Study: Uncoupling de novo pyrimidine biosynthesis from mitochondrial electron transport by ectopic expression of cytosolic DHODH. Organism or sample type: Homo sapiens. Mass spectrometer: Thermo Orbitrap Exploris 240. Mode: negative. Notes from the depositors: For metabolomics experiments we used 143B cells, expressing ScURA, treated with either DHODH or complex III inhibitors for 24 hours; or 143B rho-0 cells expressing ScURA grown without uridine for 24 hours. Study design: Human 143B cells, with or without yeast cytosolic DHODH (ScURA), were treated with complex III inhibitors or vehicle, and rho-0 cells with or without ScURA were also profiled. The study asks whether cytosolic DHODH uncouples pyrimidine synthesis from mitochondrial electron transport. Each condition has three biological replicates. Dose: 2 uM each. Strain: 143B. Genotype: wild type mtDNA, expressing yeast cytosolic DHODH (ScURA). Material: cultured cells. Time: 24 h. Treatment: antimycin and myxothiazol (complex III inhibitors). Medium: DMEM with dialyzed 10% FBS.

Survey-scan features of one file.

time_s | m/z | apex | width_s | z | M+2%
997 | 270.215 | 1.4e5 | 20 | - | -
998 | 274.882 | 7.8e5 | 47 | - | -
999 | 166.054 | 5.4e5 | 63 | - | -
999 | 352.924 | 1.2e5 | 7 | - | -
1000 | 214.937 | 3.3e5 | 69 | - | -
1001 | 156.946 | 1.4e6 | 17 | - | -
1001 | 94.993 | 2.7e5 | 9 | - | -
1001 | 271.228 | 1.8e5 | 29 | - | -
1001 | 428.822 | 1.2e5 | 15 | - | -
1001 | 430.993 | 1.5e5 | 11 | - | -
1001 | 98.967 | 1.4e5 | 6 | - | -
1002 | 116.929 | 8.0e5 | 5 | - | -
1002 | 194.906 | 4.8e5 | 4 | - | -
1002 | 255.224 | 2.2e5 | 17 | - | -
1003 | 184.961 | 2.0e5 | 14 | - | -
1004 | 83.025 | 9.6e5 | 5 | - | -
1004 | 109.041 | 6.6e5 | 5 | - | -
1004 | 106.041 | 6.5e5 | 6 | - | -
1004 | 175.960 | 2.4e5 | 12 | - | -
1004 | 86.025 | 1.8e5 | 7 | - | -
1005 | 550.842 | 1.7e5 | 8 | - | -
1006 | 60.999 | 4.9e5 | 18 | - | -
1006 | 351.923 | 1.6e5 | 6 | - | -
1007 | 636.848 | 1.2e5 | 16 | - | -
1008 | 226.865 | 3.1e5 | 11 | - | -
1008 | 185.155 | 1.2e5 | 6 | - | -
1010 | 256.918 | 1.6e5 | 28 | - | -
1012 | 271.228 | 1.7e5 | 43 | - | -
1013 | 272.924 | 2.8e5 | 25 | - | -
1013 | 256.240 | 1.5e5 | 8 | - | -
1013 | 392.876 | 1.4e5 | 10 | - | -
1014 | 216.925 | 2.4e5 | 39 | - | -
1014 | 87.045 | 1.9e5 | 11 | - | -
1014 | 352.924 | 1.5e5 | 5 | - | -
1014 | 128.997 | 1.5e5 | 9 | - | -
1015 | 157.123 | 2.3e5 | 34 | - | -
1015 | 293.176 | 1.7e5 | 30 | - | -
1015 | 100.986 | 7.1e5 | 4 | - | -
1015 | 194.906 | 4.1e5 | 10 | - | -
1015 | 331.000 | 1.6e5 | 7 | - | -
1015 | 351.923 | 1.6e5 | 6 | - | -
1016 | 162.960 | 2.0e5 | 7 | - | -
1016 | 102.056 | 1.7e5 | 22 | - | -
1017 | 61.000 | 5.7e5 | 13 | - | -
1017 | 255.224 | 1.8e5 | 8 | - | -
1017 | 98.967 | 1.6e5 | 20 | - | -
1017 | 61.999 | 1.6e5 | 18 | - | -
1017 | 270.215 | 1.3e5 | 10 | - | -
1018 | 60.987 | 6.5e5 | 11 | - | -
1018 | 176.961 | 2.8e5 | 24 | - | -
1018 | 61.005 | 2.2e5 | 21 | - | -
1019 | 374.878 | 2.8e5 | 45 | - | -
1019 | 430.993 | 2.1e5 | 17 | - | -
1019 | 410.849 | 1.4e5 | 22 | - | -
1019 | 113.024 | 1.2e5 | 10 | - | -
1020 | 199.134 | 1.8e5 | 22 | - | -
1020 | 94.993 | 1.8e5 | 7 | - | -
1022 | 248.887 | 2.7e5 | 13 | - | -
1022 | 213.186 | 1.6e5 | 22 | - | -
1023 | 272.934 | 1.2e5 | 7 | - | -
1024 | 185.155 | 2.0e5 | 62 | - | -
1024 | 407.837 | 1.4e5 | 9 | - | -
1025 | 394.871 | 1.4e5 | 8 | - | -
1026 | 98.025 | 4.6e5 | 11 | - | -
1026 | 249.885 | 3.2e5 | 10 | - | -
1027 | 90.971 | 2.4e5 | 35 | - | -
1027 | 281.161 | 2.4e5 | 16 | - | -
1027 | 91.040 | 1.4e5 | 9 | - | -
1027 | 94.991 | 1.4e5 | 8 | - | -
1028 | 572.824 | 1.3e5 | 6 | - | -
1029 | 101.024 | 3.8e5 | 25 | - | -
1030 | 109.041 | 1.2e6 | 7 | - | -
1030 | 106.041 | 1.1e6 | 8 | - | -
1030 | 68.014 | 7.5e5 | 7 | - | -
1030 | 75.009 | 4.7e5 | 34 | - | -
1030 | 91.030 | 4.5e5 | 8 | - | -
1030 | 111.020 | 3.5e5 | 6 | - | -
1030 | 136.052 | 2.9e5 | 12 | - | -
1030 | 97.041 | 2.7e5 | 10 | - | -
1030 | 84.009 | 1.8e5 | 15 | - | -
1030 | 230.914 | 3.1e5 | 21 | - | -
1030 | 60.968 | 1.2e5 | 10 | - | -
1030 | 88.040 | 9.5e4 | 7 | - | -
1031 | 101.061 | 1.3e6 | 38 | - | -
1032 | 226.862 | 4.5e5 | 29 | - | -
1032 | 255.224 | 1.7e5 | 14 | - | -
1032 | 115.076 | 1.7e5 | 12 | - | -
1033 | 60.999 | 6.1e5 | 10 | - | -
1033 | 212.913 | 1.6e5 | 21 | - | -
1035 | 87.045 | 1.9e5 | 13 | - | -
1035 | 213.150 | 1.9e5 | 9 | - | -
1036 | 156.946 | 9.7e5 | 22 | - | -
1036 | 283.258 | 1.3e5 | 9 | - | -
1038 | 74.025 | 3.1e5 | 16 | - | -
1038 | 171.066 | 2.0e5 | 7 | - | -
1038 | 63.809 | 8.6e4 | 11 | - | -
1039 | 83.025 | 1.1e6 | 7 | - | -
1039 | 75.009 | 5.9e5 | 22 | - | -
1039 | 82.030 | 2.8e5 | 22 | - | -
1041 | 116.929 | 1.2e6 | 5 | - | -
1041 | 194.906 | 7.0e5 | 7 | - | -
1042 | 94.993 | 1.7e5 | 10 | - | -
1042 | 98.967 | 1.6e5 | 11 | - | -
1043 | 85.029 | 2.4e5 | 26 | - | -
1043 | 614.812 | 2.2e5 | 33 | - | -
1044 | 61.000 | 5.6e5 | 7 | - | -
1044 | 199.134 | 1.7e5 | 21 | - | -
1044 | 84.009 | 1.8e5 | 20 | - | -
1045 | 285.271 | 2.1e5 | 49 | - | -
1045 | 89.043 | 1.7e5 | 44 | - | -
1045 | 131.071 | 1.7e5 | 23 | - | -
1046 | 68.996 | 2.2e5 | 38 | - | -
1046 | 216.925 | 1.8e5 | 21 | - | -
1047 | 176.961 | 1.2e5 | 8 | - | -
1048 | 61.001 | 5.7e5 | 6 | - | -
1048 | 157.087 | 2.7e5 | 16 | - | -
1049 | 74.025 | 2.1e5 | 33 | - | -
1049 | 98.967 | 1.9e5 | 12 | - | -
1049 | 234.936 | 1.8e5 | 13 | - | -
1051 | 294.915 | 2.1e5 | 9 | - | -
1051 | 93.001 | 1.4e5 | 6 | - | -
1051 | 270.216 | 1.1e5 | 8 | - | -
1053 | 199.000 | 1.6e5 | 23 | - | -
1053 | 94.993 | 1.5e5 | 9 | - | -
1055 | 194.906 | 6.8e5 | 5 | - | -
1055 | 100.986 | 5.8e5 | 7 | - | -
1055 | 235.121 | 5.1e5 | 24 | - | -
1055 | 226.863 | 4.7e5 | 15 | - | -
1055 | 184.968 | 2.2e5 | 7 | - | -
1056 | 281.161 | 2.2e5 | 33 | - | -
1058 | 61.000 | 6.2e5 | 11 | - | -
1059 | 156.946 | 5.9e5 | 10 | - | -
1059 | 143.071 | 2.7e5 | 38 | - | -
1060 | 196.939 | 1.4e6 | 18 | - | -
1060 | 94.993 | 1.6e5 | 21 | - | -
1060 | 316.897 | 2.2e5 | 9 | - | -
1061 | 221.155 | 3.1e5 | 11 | - | -
1062 | 162.960 | 3.7e5 | 14 | - | -
1062 | 128.997 | 2.3e5 | 9 | - | -
1062 | 102.056 | 1.8e5 | 11 | - | -
1062 | 84.009 | 1.7e5 | 20 | - | -
1063 | 165.041 | 2.6e5 | 10 | - | -
1063 | 162.982 | 1.8e5 | 25 | - | -
1064 | 281.249 | 3.9e5 | 7 | - | -
1066 | 438.848 | 2.5e5 | 27 | - | -
1066 | 184.961 | 2.5e5 | 18 | - | -
1068 | 226.861 | 3.1e5 | 7 | - | -
1068 | 199.134 | 1.9e5 | 9 | - | -
1069 | 269.249 | 2.3e5 | 63 | - | -
1072 | 156.946 | 4.3e5 | 9 | - | -
1072 | 184.968 | 1.4e5 | 8 | - | -
1073 | 87.009 | 1.9e5 | 13 | - | -
1076 | 548.866 | 2.0e5 | 8 | - | -
1076 | 224.166 | 1.8e5 | 15 | - | -
1076 | 166.994 | 1.4e5 | 10 | - | -
1076 | 116.929 | 1.3e6 | 4 | - | -
1076 | 61.000 | 5.5e5 | 6 | - | -
1076 | 194.906 | 5.1e5 | 6 | - | -
1076 | 241.217 | 2.9e5 | 16 | - | -
1077 | 258.913 | 5.9e5 | 53 | - | -
1078 | 196.939 | 1.2e6 | 8 | - | -
1078 | 224.916 | 1.5e5 | 8 | - | -
1081 | 60.989 | 5.0e5 | 9 | - | -
1081 | 60.981 | 3.0e5 | 15 | - | -
1081 | 143.071 | 1.9e5 | 7 | - | -
1081 | 271.228 | 1.6e5 | 13 | - | -
1083 | 205.160 | 6.6e5 | 16 | - | -
1083 | 60.986 | 5.1e5 | 10 | - | -
1083 | 430.993 | 2.0e5 | 8 | - | -
1083 | 213.186 | 2.0e5 | 15 | - | -
1083 | 316.898 | 1.5e5 | 7 | - | -
1084 | 364.877 | 1.6e5 | 16 | - | -
1085 | 226.862 | 5.2e5 | 41 | - | -
1085 | 255.237 | 2.0e5 | 10 | - | -
1086 | 94.993 | 1.6e5 | 7 | - | -
1087 | 87.045 | 1.7e5 | 7 | - | -
1087 | 89.043 | 1.7e5 | 9 | - | -
1087 | 641.091 | 1.5e5 | 6 | - | -
1088 | 68.996 | 1.8e5 | 27 | - | -
1089 | 61.000 | 6.8e5 | 8 | - | -
1090 | 194.906 | 8.1e5 | 7 | - | -
1090 | 162.960 | 7.4e5 | 11 | - | -
1090 | 100.986 | 6.5e5 | 7 | - | -
1090 | 60.986 | 6.5e5 | 9 | - | -
1090 | 143.108 | 1.5e5 | 21 | - | -
1091 | 129.056 | 2.6e5 | 35 | - | -
1091 | 84.009 | 2.4e5 | 13 | - | -
1092 | 74.025 | 1.4e5 | 9 | - | -
1093 | 298.906 | 2.2e5 | 17 | - | -
1093 | 293.176 | 1.7e5 | 26 | - | -
1094 | 364.877 | 1.9e5 | 18 | - | -
1096 | 162.982 | 1.5e5 | 12 | - | -
1097 | 87.045 | 2.3e5 | 6 | - | -
1097 | 271.228 | 1.8e5 | 5 | - | -
1097 | 310.878 | 1.7e5 | 7 | - | -
1098 | 281.161 | 2.5e5 | 11 | - | -
1098 | 199.134 | 2.0e5 | 10 | - | -
1100 | 226.864 | 4.4e5 | 14 | - | -
1102 | 269.249 | 2.5e5 | 34 | - | -
1104 | 199.000 | 2.3e5 | 6 | - | -
1105 | 102.056 | 2.1e5 | 9 | - | -
1106 | 224.166 | 2.7e5 | 11 | - | -
1107 | 84.009 | 2.4e5 | 19 | - | -
1108 | 60.986 | 5.4e5 | 7 | - | -
1109 | 226.863 | 5.4e5 | 9 | - | -
1109 | 158.944 | 1.4e5 | 7 | - | -
1109 | 283.258 | 1.4e5 | 7 | - | -
1109 | 169.098 | 1.1e5 | 7 | - | -
1110 | 244.906 | 2.6e5 | 13 | - | -
1111 | 285.271 | 2.3e5 | 10 | - | -
1113 | 312.011 | 1.6e5 | 8 | - | -
1113 | 268.924 | 1.6e5 | 12 | - | -
1115 | 162.960 | 6.1e5 | 16 | - | -
1115 | 185.118 | 2.5e5 | 15 | - | -
1115 | 162.982 | 2.0e5 | 10 | - | -
1116 | 310.877 | 1.8e5 | 11 | - | -
1117 | 60.986 | 6.9e5 | 6 | - | -
1117 | 206.950 | 1.6e5 | 10 | - | -
1117 | 131.071 | 1.6e5 | 8 | - | -
1118 | 184.961 | 3.8e5 | 11 | - | -
1118 | 89.043 | 2.2e5 | 23 | - | -
1119 | 68.996 | 2.2e5 | 7 | - | -
1119 | 165.041 | 1.6e5 | 16 | - | -
1121 | 199.134 | 1.7e5 | 7 | - | -
1121 | 221.155 | 1.4e5 | 11 | - | -
1121 | 377.982 | 1.3e5 | 8 | - | -
1122 | 74.025 | 1.9e5 | 5 | - | -
1123 | 196.938 | 3.8e5 | 12 | - | -
1123 | 184.968 | 2.6e5 | 56 | - | -
1126 | 117.019 | 2.7e5 | 53 | - | -
1126 | 205.160 | 2.5e5 | 35 | - | -
1126 | 224.916 | 2.4e5 | 24 | - | -
1126 | 143.071 | 2.2e5 | 32 | - | -
1127 | 157.087 | 1.7e5 | 39 | - | -
1127 | 64.001 | 1.4e5 | 10 | - | -
1128 | 116.929 | 4.1e5 | 11 | - | -
1128 | 185.082 | 1.5e5 | 12 | - | -
1129 | 268.924 | 2.0e5 | 15 | - | -
1131 | 199.000 | 2.1e5 | 27 | - | -
1132 | 162.960 | 6.3e5 | 10 | - | -
1132 | 331.000 | 1.6e5 | 6 | - | -
1133 | 226.862 | 5.3e5 | 34 | - | -
1133 | 206.950 | 1.6e5 | 10 | - | -
1135 | 294.904 | 3.7e5 | 9 | - | -
1135 | 84.009 | 3.0e5 | 12 | - | -
1137 | 60.986 | 6.5e5 | 15 | - | -
1137 | 68.996 | 2.4e5 | 26 | - | -
1137 | 224.166 | 2.4e5 | 26 | - | -
1137 | 312.914 | 1.7e5 | 18 | - | -
1138 | 61.001 | 2.9e5 | 15 | - | -
1138 | 61.005 | 1.8e5 | 48 | - | -
1139 | 85.029 | 1.7e5 | 47 | - | -
1140 | 206.047 | 2.3e5 | 35 | - | -
1140 | 131.071 | 1.9e5 | 30 | - | -
1141 | 377.982 | 1.5e5 | 16 | - | -
1142 | 285.271 | 1.6e5 | 9 | - | -
1143 | 61.000 | 4.8e5 | 11 | - | -
1143 | 87.009 | 1.9e5 | 36 | - | -
1144 | 269.249 | 3.3e5 | 10 | - | -
1144 | 204.913 | 2.4e5 | 25 | - | -
1145 | 281.161 | 1.6e5 | 17 | - | -
1145 | 271.228 | 1.4e5 | 12 | - | -
1148 | 169.098 | 2.5e5 | 5 | - | -
1148 | 310.878 | 2.1e5 | 15 | - | -
1148 | 84.009 | 2.1e5 | 11 | - | -
1148 | 165.041 | 1.4e5 | 10 | - | -
1150 | 268.924 | 1.9e5 | 8 | - | -
1150 | 98.967 | 1.4e5 | 6 | - | -
1151 | 185.118 | 2.4e5 | 22 | - | -
1153 | 143.071 | 1.6e5 | 10 | - | -
1154 | 440.860 | 1.9e5 | 14 | - | -
1154 | 325.185 | 1.4e5 | 13 | - | -
1155 | 184.961 | 3.5e5 | 9 | - | -
1156 | 117.019 | 2.5e5 | 30 | - | -
1156 | 430.993 | 2.2e5 | 8 | - | -
1156 | 185.155 | 1.8e5 | 13 | - | -
1156 | 205.160 | 1.6e5 | 12 | - | -
1156 | 264.908 | 1.5e5 | 11 | - | -
1157 | 228.932 | 8.4e5 | 97 | - | -
1157 | 166.994 | 1.6e5 | 12 | - | -
1159 | 199.000 | 2.5e5 | 48 | - | -
1159 | 269.248 | 2.0e5 | 6 | - | -
1159 | 312.914 | 2.6e5 | 12 | - | -
1159 | 271.228 | 2.0e5 | 16 | - | -
1161 | 334.896 | 4.6e5 | 29 | - | -
1161 | 84.009 | 2.7e5 | 18 | - | -
1161 | 290.029 | 1.7e5 | 5 | - | -
1162 | 157.123 | 2.8e5 | 80 | - | -
1163 | 400.867 | 3.7e5 | 52 | - | -
1163 | 146.966 | 1.9e5 | 32 | - | -
1163 | 61.004 | 1.7e5 | 16 | - | -
1163 | 310.877 | 1.6e5 | 13 | - | -
1164 | 60.999 | 6.3e5 | 5 | - | -
1164 | 350.869 | 1.4e5 | 7 | - | -
1165 | 199.170 | 6.2e5 | 14 | - | -
1165 | 87.009 | 1.8e5 | 7 | - | -
1165 | 285.271 | 1.7e5 | 6 | - | -
1166 | 61.002 | 2.9e5 | 21 | - | -
1166 | 61.005 | 1.9e5 | 23 | - | -
1167 | 184.968 | 1.4e5 | 10 | - | -
1170 | 115.076 | 2.1e5 | 7 | - | -
1170 | 430.993 | 1.9e5 | 8 | - | -
1171 | 61.000 | 2.2e5 | 6 | - | -
1171 | 143.108 | 1.7e5 | 23 | - | -
1172 | 171.139 | 4.4e5 | 69 | - | -
1174 | 68.996 | 2.3e5 | 25 | - | -
1175 | 146.966 | 1.7e5 | 9 | - | -
1177 | 199.134 | 1.4e5 | 8 | - | -
1178 | 89.043 | 2.0e5 | 13 | - | -
1178 | 87.045 | 1.6e5 | 10 | - | -
1181 | 162.960 | 5.4e5 | 21 | - | -
1181 | 162.982 | 2.5e5 | 33 | - | -
1181 | 268.924 | 2.5e5 | 20 | - | -
1182 | 60.999 | 5.5e5 | 7 | - | -
1182 | 350.870 | 2.4e5 | 8 | - | -
1182 | 80.012 | 1.5e5 | 12 | - | -
1183 | 60.986 | 7.0e5 | 5 | - | -
1183 | 85.030 | 2.5e5 | 15 | - | -
1183 | 312.914 | 1.7e5 | 15 | - | -
1185 | 188.939 | 3.6e5 | 21 | - | -
1185 | 185.118 | 2.2e5 | 15 | - | -
1185 | 185.155 | 2.0e5 | 13 | - | -
1185 | 310.877 | 1.9e5 | 8 | - | -
1185 | 165.041 | 1.8e5 | 22 | - | -
1187 | 60.009 | 2.5e5 | 8 | - | -
1188 | 140.978 | 2.8e5 | 50 | - | -
1188 | 146.966 | 2.4e5 | 6 | - | -
1190 | 166.994 | 1.4e5 | 12 | - | -
1192 | 226.864 | 4.5e5 | 29 | - | -
1192 | 290.029 | 2.2e5 | 6 | - | -
1193 | 60.009 | 2.3e5 | 5 | - | -
1193 | 311.169 | 2.3e5 | 33 | - | -
1195 | 430.993 | 1.4e5 | 21 | - | -
1196 | 221.155 | 1.6e5 | 8 | - | -
1198 | 165.041 | 2.9e5 | 11 | - | -
1199 | 169.098 | 2.2e5 | 14 | - | -
1199 | 80.012 | 1.8e5 | 27 | - | -
1200 | 213.149 | 1.9e5 | 8 | - | -
1200 | 185.155 | 1.6e5 | 7 | - | -
1200 | 146.966 | 1.3e5 | 9 | - | -
1202 | 293.176 | 2.5e5 | 16 | - | -
1202 | 115.076 | 2.0e5 | 17 | - | -
1202 | 87.009 | 1.6e5 | 14 | - | -
1204 | 143.108 | 2.4e5 | 20 | - | -
1204 | 205.160 | 2.1e5 | 12 | - | -
1206 | 213.150 | 1.6e5 | 8 | - | -
1207 | 290.029 | 2.0e5 | 8 | - | -
1207 | 166.994 | 1.6e5 | 9 | - | -
1208 | 312.011 | 2.7e5 | 36 | - | -
1208 | 224.165 | 1.6e5 | 16 | - | -
1209 | 128.997 | 3.6e5 | 21 | - | -
1210 | 60.986 | 7.1e5 | 15 | - | -
1210 | 268.924 | 1.9e5 | 9 | - | -
1211 | 162.982 | 3.0e5 | 7 | - | -
1212 | 61.997 | 1.0e6 | 5 | - | -
1212 | 85.029 | 2.2e5 | 34 | - | -
1212 | 184.968 | 2.0e5 | 16 | - | -
1213 | 269.248 | 1.8e5 | 12 | - | -
1215 | 325.185 | 2.6e5 | 14 | - | -
1216 | 310.878 | 1.7e5 | 15 | - | -
1216 | 68.996 | 2.3e5 | 32 | - | -
1217 | 115.076 | 2.1e5 | 16 | - | -
1220 | 185.118 | 2.3e5 | 28 | - | -
1221 | 60.986 | 5.9e5 | 20 | - | -
1221 | 206.950 | 2.7e5 | 48 | - | -
1221 | 311.169 | 2.3e5 | 11 | - | -
1221 | 199.134 | 1.7e5 | 10 | - | -
1223 | 60.009 | 2.0e5 | 31 | - | -
1224 | 237.134 | 2.5e5 | 64 | - | -
1224 | 206.047 | 2.5e5 | 65 | - | -
1224 | 430.993 | 1.6e5 | 6 | - | -
1225 | 84.009 | 2.6e5 | 76 | - | -
1225 | 165.041 | 2.4e5 | 32 | - | -
1225 | 185.082 | 1.6e5 | 8 | - | -
1226 | 157.087 | 2.0e5 | 20 | - | -
1227 | 293.176 | 2.4e5 | 42 | - | -
1227 | 61.005 | 2.1e5 | 19 | - | -
1228 | 294.904 | 2.9e5 | 45 | - | -
1229 | 400.867 | 2.8e5 | 25 | - | -
1230 | 226.863 | 5.3e5 | 83 | - | -
1230 | 169.098 | 1.5e5 | 7 | - | -
1233 | 61.005 | 2.3e5 | 13 | - | -
1234 | 325.184 | 1.8e5 | 21 | - | -
1235 | 204.913 | 3.2e5 | 18 | - | -
1235 | 87.045 | 2.1e5 | 18 | - | -
1235 | 205.160 | 2.1e5 | 12 | - | -
1239 | 85.030 | 2.7e5 | 8 | - | -
1240 | 89.043 | 2.6e5 | 41 | - | -
1242 | 71.014 | 1.2e5 | 6 | - | -
1242 | 185.155 | 1.7e5 | 13 | - | -
1243 | 60.999 | 6.3e5 | 9 | - | -
1243 | 199.000 | 2.5e5 | 32 | - | -
1243 | 285.271 | 1.4e5 | 12 | - | -
1244 | 60.986 | 6.3e5 | 8 | - | -
1246 | 290.029 | 2.0e5 | 11 | - | -
1247 | 224.166 | 1.5e5 | 8 | - | -
1249 | 178.903 | 1.5e5 | 10 | - | -
1251 | 281.249 | 3.5e5 | 24 | - | -
1254 | 61.000 | 7.8e5 | 4 | - | -
1254 | 204.913 | 1.6e5 | 14 | - | -
